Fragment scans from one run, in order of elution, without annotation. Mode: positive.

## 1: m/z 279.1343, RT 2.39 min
175.122 | 100.0; 279.135 | 54.3; 219.114 | 36.1; 148.109 | 24.1; 148.066 | 23.4; 158.099 | 20.3;
82.064 | 17.2; 146.092 | 16.8; 128.070 | 15.8; 192.103 | 15.5; 226.120 | 15.5; 191.122 | 15.1;
126.086 | 14.4; 237.139 | 14.4

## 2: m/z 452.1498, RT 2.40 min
452.151 | 100.0; 300.167 | 93.6; 285.143 | 67.2; 267.133 | 42.6; 152.088 | 26.9; 331.131 | 25.8;
301.172 | 23.2; 332.131 | 11.9; 270.158 | 10.4; 282.155 | 9.0; 268.136 | 8.2; 153.091 | 7.7;
165.099 | 7.3; 286.150 | 6.1

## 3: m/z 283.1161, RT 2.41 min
283.117 | 100.0; 101.066 | 7.7; 140.038 | 6.8; 203.095 | 5.3; 209.067 | 4.7; 281.104 | 4.7;
249.019 | 4.3; 143.083 | 4.0; 167.104 | 4.0; 171.037 | 3.8; 113.094 | 3.7; 266.128 | 3.7;
220.130 | 3.5; 241.115 | 3.3

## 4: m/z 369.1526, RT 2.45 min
369.152 | 100.0; 193.119 | 32.2; 193.050 | 15.9; 199.022 | 13.4; 217.031 | 5.3; 194.120 | 5.1;
241.074 | 4.9; 269.010 | 4.2; 177.060 | 4.0; 289.092 | 4.0; 306.099 | 4.0; 334.088 | 3.9;
214.088 | 3.8; 215.107 | 3.1

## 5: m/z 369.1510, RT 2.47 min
176.070 | 100.0; 369.155 | 27.6; 130.064 | 21.5; 193.119 | 8.0; 177.073 | 7.1; 193.050 | 5.8;
199.020 | 3.4; 131.065 | 2.5; 316.082 | 2.4; 292.153 | 2.4; 193.100 | 2.3; 157.123 | 2.0;
334.093 | 1.5; 123.040 | 1.3

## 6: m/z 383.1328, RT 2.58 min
207.099 | 100.0; 383.132 | 61.8; 208.099 | 19.9; 245.116 | 10.9; 272.099 | 10.5; 205.083 | 9.8;
209.081 | 9.8; 187.077 | 8.9; 131.031 | 7.4; 187.123 | 7.4; 198.022 | 7.4; 173.025 | 7.1;
274.066 | 6.9; 199.024 | 6.7

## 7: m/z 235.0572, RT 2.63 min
235.056 | 100.0; 217.109 | 17.0; 155.105 | 12.0; 133.061 | 9.1; 99.979 | 8.8; 140.060 | 8.8;
151.053 | 8.8; 177.061 | 8.5; 120.076 | 8.2; 163.110 | 7.9; 173.082 | 7.9; 161.131 | 7.3;
212.070 | 7.3; 173.114 | 6.9

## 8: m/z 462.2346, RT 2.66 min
462.233 | 100.0; 286.202 | 65.4; 287.202 | 16.6; 287.124 | 9.5; 227.124 | 6.8; 85.023 | 6.1;
249.149 | 5.5; 286.116 | 5.2; 460.255 | 3.7; 253.136 | 3.6; 158.067 | 3.5; 244.093 | 3.5;
383.041 | 3.4; 147.112 | 3.3

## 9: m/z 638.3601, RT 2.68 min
638.363 | 100.0; 543.325 | 27.8; 331.160 | 23.1; 628.829 | 20.1; 232.095 | 19.9; 444.245 | 19.4;
303.168 | 16.2; 465.740 | 15.4; 285.161 | 14.8; 259.138 | 12.2; 214.102 | 11.0; 544.333 | 11.0;
613.879 | 11.0; 286.162 | 10.7

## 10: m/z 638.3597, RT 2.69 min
638.358 | 100.0; 232.093 | 19.0; 331.161 | 10.2; 313.150 | 9.8; 575.182 | 8.5; 145.061 | 7.3;
628.832 | 7.2; 632.022 | 6.8; 629.322 | 6.6; 486.307 | 6.4; 214.079 | 5.7; 233.098 | 5.6;
613.376 | 5.6; 303.167 | 5.3

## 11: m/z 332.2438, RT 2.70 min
149.057 | 100.0; 332.247 | 83.3; 330.228 | 57.1; 85.024 | 13.4; 255.160 | 12.0; 150.064 | 11.1;
253.147 | 6.6; 330.279 | 4.6; 96.090 | 4.4; 135.113 | 4.1; 172.055 | 4.1; 149.091 | 4.0;
169.107 | 4.0; 221.118 | 4.0

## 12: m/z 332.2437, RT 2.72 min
332.245 | 100.0; 149.057 | 87.9; 330.225 | 35.9; 150.066 | 11.1; 255.157 | 10.4; 151.111 | 6.5;
149.102 | 5.3; 85.027 | 5.2; 146.052 | 4.3; 189.131 | 3.9; 105.029 | 3.7; 188.134 | 3.6;
138.142 | 3.5; 171.059 | 3.4

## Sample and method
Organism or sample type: Homo sapiens
MS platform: maXis
Clinical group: healthy
Material: urine
Project: DrugMetabolism
Repository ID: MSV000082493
